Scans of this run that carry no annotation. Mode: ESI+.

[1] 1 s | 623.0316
| m/z | 相対強度 |
| :-: | :-: |
| 125.9918 | 4 |
| 245.9357 | 4 |
| 269.9376 | 6 |
| 287.9528 | 5 |
| 289.9427 | 13 |
| 290.9280 | 5 |
| 291.9387 | 6 |
| 309.9513 | 4 |
| 329.9572 | 5 |
| 331.9530 | 15 |
| 333.9450 | 4 |
| 351.9589 | 10 |
| 353.9543 | 6 |
| 373.9650 | 5 |
| 393.9723 | 27 |
| 395.9572 | 4 |
| 413.9745 | 18 |
| 415.9722 | 17 |
| 455.9871 | 23 |
| 457.9817 | 6 |
| 475.9956 | 25 |
| 477.9882 | 39 |
| 478.9893 | 6 |
| 540.0070 | 100 |
| 541.0067 | 13 |
| 558.0179 | 38 |
| 559.0215 | 5 |
| 623.0316 | 94 |

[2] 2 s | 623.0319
| m/z | 相対強度 |
| :-: | :-: |
| 125.9934 | 4 |
| 269.9377 | 4 |
| 274.9341 | 3 |
| 287.9469 | 3 |
| 289.9415 | 7 |
| 290.9264 | 4 |
| 291.9398 | 4 |
| 329.9539 | 4 |
| 331.9505 | 11 |
| 333.9491 | 5 |
| 351.9584 | 8 |
| 353.9555 | 6 |
| 393.9707 | 24 |
| 395.9703 | 4 |
| 411.9713 | 3 |
| 413.9746 | 14 |
| 415.9703 | 15 |
| 416.9663 | 4 |
| 455.9872 | 17 |
| 457.9908 | 7 |
| 475.9966 | 22 |
| 477.9879 | 34 |
| 478.9858 | 5 |
| 540.0047 | 100 |
| 541.0110 | 13 |
| 558.0168 | 32 |
| 559.0144 | 3 |
| 623.0329 | 93 |

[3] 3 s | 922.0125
| m/z | 相対強度 |
| :-: | :-: |
| 301.1016 | 2 |
| 301.1523 | 2 |
| 453.9595 | 3 |
| 572.8079 | 2 |
| 591.8098 | 2 |
| 621.9968 | 2 |
| 673.7942 | 2 |
| 677.9648 | 4 |
| 789.9919 | 4 |
| 795.0874 | 2 |
| 922.0139 | 100 |

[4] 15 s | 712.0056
| m/z | 相対強度 |
| :-: | :-: |
| 98.9177 | 9 |
| 106.9518 | 13 |
| 120.0021 | 9 |
| 122.9275 | 17 |
| 158.9668 | 27 |
| 174.9368 | 32 |
| 216.9223 | 27 |
| 218.9109 | 12 |
| 221.0198 | 14 |
| 226.9534 | 98 |
| 232.8965 | 67 |
| 234.8913 | 25 |
| 242.9239 | 100 |
| 244.9227 | 12 |
| 245.9460 | 9 |
| 248.8696 | 19 |
| 250.8661 | 11 |
| 255.9801 | 18 |
| 258.9018 | 11 |
| 280.0932 | 27 |
| 285.9985 | 9 |
| 296.0685 | 11 |
| 352.8998 | 9 |
| 362.9312 | 16 |
| 368.8644 | 12 |
| 370.8662 | 16 |
| 420.8876 | 13 |
| 436.8565 | 20 |

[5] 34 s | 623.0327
| m/z | 相対強度 |
| :-: | :-: |
| 125.9921 | 3 |
| 248.9823 | 4 |
| 269.9355 | 5 |
| 287.9458 | 4 |
| 289.9420 | 8 |
| 290.9265 | 4 |
| 292.9230 | 5 |
| 311.9450 | 4 |
| 331.9521 | 11 |
| 333.9519 | 4 |
| 351.9581 | 9 |
| 353.9548 | 4 |
| 373.9701 | 3 |
| 391.9736 | 5 |
| 393.9679 | 19 |
| 395.9622 | 6 |
| 413.9771 | 16 |
| 415.9716 | 15 |
| 455.9860 | 20 |
| 457.9825 | 8 |
| 475.9874 | 22 |
| 477.9911 | 34 |
| 478.9907 | 5 |
| 540.0073 | 100 |
| 541.0071 | 12 |
| 558.0154 | 31 |
| 559.0173 | 5 |
| 623.0303 | 87 |

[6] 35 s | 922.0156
| m/z | 相対強度 |
| :-: | :-: |
| 136.0627 | 2 |
| 159.0324 | 3 |
| 523.9365 | 3 |
| 681.0905 | 3 |
| 922.0103 | 100 |

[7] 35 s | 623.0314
| m/z | 相対強度 |
| :-: | :-: |
| 269.9331 | 5 |
| 287.9492 | 6 |
| 289.9422 | 6 |
| 290.9301 | 6 |
| 291.9371 | 5 |
| 292.9245 | 5 |
| 309.9514 | 4 |
| 311.9464 | 4 |
| 331.9520 | 18 |
| 333.9467 | 7 |
| 351.9612 | 14 |
| 353.9568 | 7 |
| 371.9668 | 5 |
| 373.9668 | 5 |
| 393.9687 | 28 |
| 395.9646 | 5 |
| 413.9768 | 16 |
| 415.9720 | 17 |
| 455.9851 | 23 |
| 457.9846 | 9 |
| 475.9933 | 29 |
| 477.9881 | 41 |
| 478.9929 | 6 |
| 540.0042 | 100 |
| 541.0126 | 15 |
| 558.0181 | 39 |
| 559.0269 | 6 |
| 623.0316 | 98 |

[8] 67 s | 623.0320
| m/z | 相対強度 |
| :-: | :-: |
| 125.9919 | 4 |
| 269.9354 | 4 |
| 289.9449 | 9 |
| 290.9225 | 5 |
| 291.9376 | 4 |
| 329.9572 | 5 |
| 331.9508 | 14 |
| 333.9512 | 4 |
| 351.9608 | 10 |
| 352.9396 | 4 |
| 353.9574 | 7 |
| 373.9666 | 4 |
| 391.9734 | 4 |
| 393.9705 | 23 |
| 395.9685 | 5 |
| 413.9754 | 14 |
| 415.9723 | 17 |
| 455.9893 | 21 |
| 457.9786 | 5 |
| 475.9945 | 24 |
| 476.9916 | 4 |
| 477.9883 | 36 |
| 478.9926 | 5 |
| 540.0079 | 100 |
| 541.0091 | 12 |
| 558.0167 | 34 |
| 559.0171 | 4 |
| 623.0301 | 83 |

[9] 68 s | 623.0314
| m/z | 相対強度 |
| :-: | :-: |
| 125.9928 | 3 |
| 269.9403 | 5 |
| 287.9462 | 4 |
| 289.9429 | 7 |
| 290.9300 | 4 |
| 291.9389 | 5 |
| 311.9452 | 4 |
| 329.9571 | 4 |
| 331.9530 | 13 |
| 333.9491 | 4 |
| 351.9579 | 10 |
| 353.9535 | 6 |
| 373.9653 | 6 |
| 393.9684 | 23 |
| 395.9682 | 5 |
| 413.9760 | 15 |
| 415.9734 | 15 |
| 416.9575 | 4 |
| 455.9855 | 20 |
| 457.9845 | 6 |
| 475.9929 | 22 |
| 477.9892 | 39 |
| 478.9739 | 5 |
| 540.0055 | 100 |
| 541.0085 | 11 |
| 558.0170 | 31 |
| 559.0197 | 4 |
| 623.0318 | 85 |

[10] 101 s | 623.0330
| m/z | 相対強度 |
| :-: | :-: |
| 125.9910 | 4 |
| 269.9385 | 4 |
| 287.9443 | 3 |
| 289.9460 | 7 |
| 290.9257 | 5 |
| 291.9391 | 5 |
| 309.9522 | 4 |
| 329.9558 | 4 |
| 331.9534 | 13 |
| 333.9495 | 4 |
| 349.9626 | 3 |
| 351.9613 | 9 |
| 353.9568 | 5 |
| 373.9605 | 4 |
| 393.9702 | 25 |
| 395.9660 | 5 |
| 413.9742 | 13 |
| 415.9711 | 13 |
| 455.9865 | 19 |
| 457.9862 | 6 |
| 475.9940 | 21 |
| 477.9898 | 37 |
| 478.9830 | 4 |
| 540.0059 | 100 |
| 541.0081 | 12 |
| 558.0186 | 32 |
| 559.0170 | 6 |
| 623.0328 | 91 |

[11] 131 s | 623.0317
| m/z | 相対強度 |
| :-: | :-: |
| 125.9918 | 4 |
| 204.9737 | 3 |
| 287.9508 | 5 |
| 289.9441 | 9 |
| 290.9257 | 6 |
| 291.9388 | 6 |
| 292.9225 | 4 |
| 329.9579 | 4 |
| 331.9511 | 11 |
| 333.9491 | 6 |
| 351.9580 | 10 |
| 352.9453 | 5 |
| 353.9538 | 5 |
| 373.9630 | 5 |
| 393.9719 | 24 |
| 395.9656 | 4 |
| 413.9752 | 14 |
| 415.9692 | 15 |
| 455.9857 | 20 |
| 457.9794 | 7 |
| 475.9953 | 24 |
| 477.9897 | 43 |
| 478.9863 | 7 |
| 540.0063 | 100 |
| 541.0081 | 12 |
| 558.0168 | 34 |
| 559.0231 | 5 |
| 623.0334 | 94 |

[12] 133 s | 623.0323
| m/z | 相対強度 |
| :-: | :-: |
| 125.9924 | 4 |
| 269.9375 | 4 |
| 287.9470 | 4 |
| 289.9426 | 8 |
| 290.9265 | 3 |
| 291.9391 | 5 |
| 329.9562 | 4 |
| 331.9523 | 12 |
| 333.9464 | 6 |
| 351.9564 | 8 |
| 352.9416 | 3 |
| 353.9522 | 5 |
| 373.9652 | 6 |
| 393.9693 | 24 |
| 395.9678 | 5 |
| 413.9749 | 18 |
| 414.9677 | 3 |
| 415.9706 | 18 |
| 455.9857 | 22 |
| 457.9801 | 8 |
| 475.9939 | 25 |
| 477.9889 | 35 |
| 478.9789 | 4 |
| 540.0043 | 100 |
| 541.0070 | 13 |
| 558.0166 | 33 |
| 559.0159 | 5 |
| 623.0314 | 91 |

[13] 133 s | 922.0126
| m/z | 相対強度 |
| :-: | :-: |
| 195.0740 | 2 |
| 301.1566 | 3 |
| 328.1382 | 2 |
| 407.2058 | 2 |
| 543.7916 | 2 |
| 577.4170 | 2 |
| 677.9766 | 2 |
| 680.8362 | 2 |
| 748.1097 | 2 |
| 748.2153 | 2 |
| 789.9689 | 3 |
| 790.0135 | 2 |
| 922.0099 | 100 |

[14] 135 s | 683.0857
| m/z | 相対強度 |
| :-: | :-: |
| 311.9082 | 5 |
| 344.0529 | 5 |
| 395.9711 | 5 |
| 411.9648 | 5 |
| 477.9702 | 5 |
| 478.0071 | 5 |
| 510.9268 | 5 |
| 540.0021 | 11 |
| 621.7713 | 5 |
| 621.8962 | 7 |
| 622.0233 | 100 |
| 623.0101 | 17 |

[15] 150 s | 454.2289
| m/z | 相対強度 |
| :-: | :-: |
| 104.1088 | 21 |
| 109.1056 | 7 |
| 125.0022 | 8 |
| 153.0038 | 6 |
| 175.0315 | 5 |
| 183.9875 | 5 |
| 184.0734 | 100 |
| 228.1608 | 10 |
| 301.0985 | 6 |
| 393.2052 | 11 |
| 411.1671 | 9 |
| 411.2265 | 12 |

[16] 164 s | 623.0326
| m/z | 相対強度 |
| :-: | :-: |
| 125.9911 | 5 |
| 269.9362 | 4 |
| 287.9487 | 5 |
| 289.9443 | 6 |
| 290.9253 | 5 |
| 291.9404 | 5 |
| 311.9476 | 4 |
| 329.9524 | 4 |
| 331.9536 | 14 |
| 333.9492 | 5 |
| 351.9582 | 7 |
| 352.9427 | 5 |
| 353.9544 | 6 |
| 373.9589 | 4 |
| 393.9713 | 24 |
| 395.9641 | 5 |
| 413.9764 | 19 |
| 415.9704 | 16 |
| 455.9872 | 22 |
| 457.9852 | 8 |
| 475.9940 | 23 |
| 477.9874 | 42 |
| 478.9848 | 6 |
| 540.0057 | 100 |
| 541.0086 | 13 |
| 558.0165 | 35 |
| 559.0160 | 5 |
| 623.0322 | 95 |

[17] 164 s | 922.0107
| m/z | 相対強度 |
| :-: | :-: |
| 279.0967 | 2 |
| 301.0718 | 13 |
| 302.0751 | 4 |
| 565.9433 | 2 |
| 789.9349 | 2 |
| 922.0182 | 100 |

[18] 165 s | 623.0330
| m/z | 相対強度 |
| :-: | :-: |
| 125.9931 | 5 |
| 269.9325 | 5 |
| 287.9459 | 4 |
| 289.9416 | 7 |
| 290.9275 | 5 |
| 291.9373 | 4 |
| 311.9478 | 4 |
| 329.9574 | 4 |
| 331.9545 | 10 |
| 333.9503 | 5 |
| 351.9585 | 9 |
| 352.9443 | 5 |
| 353.9565 | 5 |
| 373.9641 | 5 |
| 393.9671 | 24 |
| 395.9649 | 5 |
| 413.9768 | 14 |
| 415.9719 | 15 |
| 455.9864 | 23 |
| 457.9823 | 7 |
| 475.9941 | 21 |
| 477.9881 | 38 |
| 478.9866 | 5 |
| 539.8867 | 5 |
| 540.0079 | 100 |
| 541.0093 | 11 |
| 558.0150 | 37 |
| 623.0313 | 88 |

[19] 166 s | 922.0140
| m/z | 相対強度 |
| :-: | :-: |
| 301.0715 | 14 |
| 302.0810 | 3 |
| 305.2253 | 2 |
| 444.9104 | 2 |
| 521.5476 | 2 |
| 539.0790 | 2 |
| 545.9547 | 2 |
| 568.0315 | 2 |
| 576.6702 | 2 |
| 592.1277 | 2 |
| 789.9984 | 3 |
| 791.0013 | 2 |
| 922.0068 | 100 |

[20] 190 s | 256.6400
| m/z | 相対強度 |
| :-: | :-: |
| 99.0999 | 4 |
| 104.0836 | 6 |
| 104.1089 | 27 |
| 105.1074 | 4 |
| 107.0862 | 4 |
| 109.0965 | 4 |
| 110.0975 | 6 |
| 122.1011 | 4 |
| 124.9907 | 13 |
| 148.0807 | 4 |
| 149.0897 | 4 |
| 151.0612 | 6 |
| 168.1066 | 4 |
| 168.1414 | 21 |
| 169.1474 | 9 |
| 175.0342 | 4 |
| 182.0703 | 6 |
| 184.0731 | 100 |
| 185.1281 | 13 |
| 186.1346 | 7 |
| 194.1237 | 7 |
| 194.1508 | 13 |
| 195.1521 | 4 |
| 209.1638 | 6 |
| 212.1589 | 5 |
| 237.1564 | 16 |
| 238.1582 | 4 |
| 242.1669 | 4 |

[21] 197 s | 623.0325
| m/z | 相対強度 |
| :-: | :-: |
| 269.9373 | 5 |
| 287.9482 | 6 |
| 289.9472 | 7 |
| 290.9275 | 5 |
| 291.9388 | 4 |
| 311.9510 | 5 |
| 329.9510 | 5 |
| 331.9542 | 14 |
| 333.9500 | 5 |
| 351.9584 | 10 |
| 352.9484 | 4 |
| 353.9572 | 4 |
| 373.9662 | 4 |
| 393.9708 | 25 |
| 395.9655 | 6 |
| 411.9766 | 4 |
| 413.9754 | 13 |
| 415.9699 | 14 |
| 455.9871 | 21 |
| 457.9857 | 7 |
| 475.9937 | 24 |
| 477.9894 | 36 |
| 478.9861 | 6 |
| 540.0065 | 100 |
| 541.0106 | 12 |
| 558.0149 | 31 |
| 559.0141 | 4 |
| 623.0319 | 86 |

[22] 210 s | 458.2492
| m/z | 相対強度 |
| :-: | :-: |
| 104.1063 | 11 |
| 125.0014 | 5 |
| 129.0258 | 3 |
| 167.1129 | 4 |
| 184.0719 | 100 |
| 185.0782 | 12 |
| 189.9892 | 3 |
| 191.0615 | 3 |
| 195.0627 | 4 |
| 206.0387 | 4 |
| 210.0374 | 3 |
| 211.1387 | 5 |
| 218.8456 | 3 |
| 223.1447 | 4 |
| 228.0952 | 4 |
| 243.1555 | 4 |
| 258.0903 | 4 |
| 258.1154 | 5 |
| 281.0995 | 3 |
| 287.1183 | 3 |
| 305.0330 | 3 |
| 426.2175 | 12 |

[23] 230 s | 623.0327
| m/z | 相対強度 |
| :-: | :-: |
| 125.9921 | 4 |
| 245.9381 | 5 |
| 269.9334 | 6 |
| 287.9489 | 5 |
| 289.9443 | 7 |
| 290.9284 | 4 |
| 291.9415 | 5 |
| 329.9555 | 4 |
| 331.9573 | 13 |
| 333.9495 | 4 |
| 349.9658 | 4 |
| 351.9604 | 11 |
| 353.9577 | 7 |
| 373.9577 | 4 |
| 393.9686 | 24 |
| 395.9564 | 5 |
| 413.9776 | 16 |
| 415.9702 | 14 |
| 455.9843 | 22 |
| 457.9818 | 7 |
| 475.9948 | 23 |
| 477.9880 | 35 |
| 478.9930 | 6 |
| 540.0067 | 100 |
| 541.0103 | 12 |
| 558.0153 | 32 |
| 559.0162 | 4 |
| 623.0317 | 88 |

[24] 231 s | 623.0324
| m/z | 相対強度 |
| :-: | :-: |
| 125.9925 | 4 |
| 269.9361 | 4 |
| 274.9313 | 5 |
| 287.9496 | 5 |
| 289.9434 | 9 |
| 290.9280 | 5 |
| 291.9393 | 6 |
| 292.9239 | 5 |
| 329.9561 | 4 |
| 331.9544 | 11 |
| 333.9479 | 4 |
| 351.9603 | 8 |
| 353.9518 | 8 |
| 393.9690 | 23 |
| 395.9674 | 5 |
| 413.9763 | 15 |
| 414.9668 | 6 |
| 415.9691 | 20 |
| 455.9887 | 21 |
| 457.9839 | 5 |
| 475.9919 | 21 |
| 477.9892 | 40 |
| 478.9886 | 5 |
| 540.0051 | 100 |
| 541.0087 | 11 |
| 558.0185 | 36 |
| 559.0181 | 5 |
| 623.0308 | 87 |

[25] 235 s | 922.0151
| m/z | 相対強度 |
| :-: | :-: |
| 184.0695 | 3 |
| 202.0194 | 2 |
| 250.1949 | 2 |
| 568.2274 | 2 |
| 571.2219 | 2 |
| 577.2188 | 3 |
| 579.2561 | 2 |
| 589.2370 | 2 |
| 657.9089 | 2 |
| 789.9684 | 5 |
| 922.0181 | 100 |

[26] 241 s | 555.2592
| m/z | 相対強度 |
| :-: | :-: |
| 142.9779 | 6 |
| 172.1336 | 6 |
| 175.1549 | 6 |
| 184.0699 | 23 |
| 228.2164 | 6 |
| 271.2033 | 6 |
| 280.2120 | 6 |
| 281.1212 | 6 |
| 317.2451 | 6 |
| 363.1682 | 8 |
| 368.1876 | 6 |
| 400.2909 | 8 |
| 429.2613 | 8 |
| 439.2986 | 11 |
| 445.1982 | 6 |
| 457.2037 | 7 |
| 457.2911 | 52 |
| 458.2745 | 12 |
| 459.3178 | 22 |
| 473.2943 | 7 |
| 475.2262 | 16 |
| 475.2957 | 100 |
| 476.2330 | 7 |
| 476.3084 | 21 |
| 477.3153 | 34 |
| 478.3217 | 18 |
| 493.3167 | 9 |
| 553.1720 | 6 |

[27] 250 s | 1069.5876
| m/z | 相対強度 |
| :-: | :-: |
| 184.0652 | 8 |
| 251.1652 | 8 |
| 365.2801 | 31 |
| 366.2617 | 8 |
| 383.2308 | 9 |
| 383.2905 | 84 |
| 384.2933 | 23 |
| 401.2483 | 20 |
| 401.3008 | 77 |
| 402.2607 | 10 |
| 402.3081 | 37 |
| 412.2819 | 26 |
| 417.3041 | 10 |
| 419.3120 | 100 |
| 420.3114 | 39 |
| 428.2791 | 8 |
| 430.2924 | 15 |
| 437.3261 | 19 |
| 463.2455 | 9 |
| 481.2551 | 24 |
| 482.2761 | 12 |
| 488.3037 | 22 |
| 499.1889 | 10 |
| 499.2722 | 37 |
| 500.2754 | 16 |
| 501.2582 | 8 |
| 504.2905 | 9 |
| 910.6946 | 9 |

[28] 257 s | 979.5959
| m/z | 相対強度 |
| :-: | :-: |
| 319.2389 | 2 |
| 335.2361 | 5 |
| 337.2510 | 15 |
| 338.2545 | 4 |
| 353.2481 | 2 |
| 410.2662 | 6 |
| 428.2780 | 10 |
| 429.2821 | 3 |
| 446.2888 | 24 |
| 447.2921 | 7 |
| 462.2658 | 100 |
| 463.2697 | 29 |
| 464.2952 | 19 |
| 465.2993 | 5 |
| 480.2762 | 38 |
| 481.2782 | 11 |
| 482.2771 | 3 |
| 498.2861 | 19 |
| 499.2911 | 6 |
| 516.2969 | 6 |

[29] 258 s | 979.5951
| m/z | 相対強度 |
| :-: | :-: |
| 319.2398 | 4 |
| 335.2375 | 5 |
| 337.2510 | 18 |
| 338.2548 | 4 |
| 353.2477 | 3 |
| 410.2672 | 4 |
| 412.2823 | 2 |
| 428.2783 | 9 |
| 429.2810 | 3 |
| 446.2881 | 20 |
| 447.2930 | 6 |
| 462.2653 | 100 |
| 463.2700 | 26 |
| 464.2938 | 19 |
| 465.3025 | 5 |
| 480.2778 | 35 |
| 481.2809 | 11 |
| 482.2754 | 3 |
| 498.2872 | 17 |
| 499.2911 | 4 |
| 500.2915 | 2 |
| 516.2950 | 5 |

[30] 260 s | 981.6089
| m/z | 相対強度 |
| :-: | :-: |
| 319.2434 | 3 |
| 337.2515 | 19 |
| 338.2501 | 5 |
| 355.2641 | 3 |
| 400.2854 | 3 |
| 412.2798 | 8 |
| 413.2840 | 2 |
| 430.2948 | 26 |
| 431.2981 | 8 |
| 446.2896 | 3 |
| 448.3029 | 6 |
| 449.3111 | 2 |
| 462.2652 | 100 |
| 463.2684 | 29 |
| 464.2666 | 8 |
| 465.2672 | 2 |
| 466.3160 | 5 |
| 480.2762 | 33 |
| 481.2811 | 12 |
| 482.2697 | 3 |
| 498.2867 | 17 |
| 499.2888 | 5 |
| 516.2999 | 6 |

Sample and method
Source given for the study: animalia
MS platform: maXis
Preparation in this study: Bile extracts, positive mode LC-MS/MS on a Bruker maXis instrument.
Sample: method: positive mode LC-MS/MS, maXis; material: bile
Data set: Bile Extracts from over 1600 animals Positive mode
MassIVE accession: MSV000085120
